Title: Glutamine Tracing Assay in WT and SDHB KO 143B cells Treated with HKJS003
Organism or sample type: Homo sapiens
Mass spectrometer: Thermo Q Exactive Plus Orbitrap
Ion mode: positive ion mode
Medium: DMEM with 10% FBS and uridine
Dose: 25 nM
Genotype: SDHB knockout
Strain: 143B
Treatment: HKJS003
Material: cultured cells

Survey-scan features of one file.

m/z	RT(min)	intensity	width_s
393.206	10.62	2.7e4	12
159.077	10.62	2.3e4	9
238.038	10.64	1.2e5	12
201.973	10.64	6.5e4	26
394.017	10.64	4.4e4	17
210.113	10.64	3.2e4	16
149.060	10.64	3.2e4	26
237.185	10.64	3.0e4	29
105.070	10.64	3.0e4	17
150.058	10.64	2.7e4	28
399.145	10.67	4.6e4	49
185.129	10.67	3.3e4	32
89.073	10.67	3.0e4	12
167.093	10.67	2.8e4	19
211.133	10.67	2.5e4	12
144.175	10.69	2.5e4	15
130.164	10.72	3.5e4	13
141.091	10.72	3.1e4	36
164.921	10.72	3.0e4	13
570.458	10.72	2.8e4	23
132.066	10.72	2.6e4	16
118.083	10.74	5.6e4	23
287.137	10.74	4.9e4	9
283.117	10.74	4.6e4	10
444.032	10.74	2.6e4	10
115.070	10.74	2.6e4	9
146.165	10.76	2.1e5	29
277.103	10.76	1.7e5	12
205.155	10.76	1.6e5	13
225.173	10.76	1.3e5	22
635.142	10.76	1.2e5	12
670.078	10.76	1.1e5	13
645.175	10.76	8.6e4	10
679.111	10.76	6.4e4	16
288.134	10.76	5.9e4	10
639.150	10.76	4.0e4	9
251.201	10.76	3.9e4	90
638.150	10.76	3.4e4	6
192.175	10.76	3.3e4	29
172.146	10.76	3.0e4	42
622.185	10.79	2.9e5	12
675.094	10.79	2.3e5	13
640.159	10.79	2.0e5	13
646.173	10.79	1.1e5	13
681.108	10.79	1.1e5	16
636.140	10.79	9.4e4	12
259.093	10.79	6.7e4	10
129.139	10.79	5.2e4	45
147.078	10.79	4.9e4	15
644.167	10.79	4.6e4	9
307.083	10.79	4.0e4	7
167.082	10.79	3.5e4	32
269.101	10.79	3.5e4	12
183.102	10.79	3.1e4	20
107.071	10.79	3.1e4	19
663.138	10.79	2.8e4	9
616.171	10.81	2.6e5	12
617.169	10.81	2.5e5	12
641.156	10.81	2.1e5	13
676.092	10.81	2.0e5	13
680.111	10.81	1.3e5	13
669.080	10.81	1.2e5	13
671.076	10.81	9.7e4	15
309.592	10.81	5.9e4	10
673.089	10.81	5.6e4	10
310.089	10.81	4.3e4	32
167.118	10.81	3.7e4	31
206.152	10.84	2.3e5	20
674.097	10.84	1.7e5	15
262.051	10.84	1.3e5	17
127.123	10.84	3.5e4	23
717.141	10.84	3.2e4	9
258.110	10.86	2.6e5	6
263.088	10.86	2.4e5	13
140.011	10.86	3.4e4	10
97.085	10.86	3.0e4	20
245.077	10.89	1.1e5	13
253.085	10.89	7.0e4	10
277.032	10.89	4.9e4	17
148.061	10.89	3.4e4	29
133.086	10.89	2.7e4	12
105.070	10.89	2.5e4	7
259.021	10.91	1.3e5	19
254.082	10.91	6.8e4	12
299.014	10.91	6.7e4	23
506.945	10.91	6.6e4	15
250.069	10.91	6.0e4	12
164.921	10.91	5.2e4	12
285.070	10.91	4.5e4	15
268.104	10.91	3.5e4	19
213.094	10.91	2.7e4	10
506.960	10.93	2.1e5	17
142.939	10.93	1.1e5	12
271.054	10.93	1.1e5	13
166.015	10.93	7.5e4	15
183.965	10.93	5.3e4	13
123.117	10.93	3.3e4	52
74.105	10.93	3.0e4	22
530.034	10.96	2.2e5	16
547.972	10.96	1.6e5	15
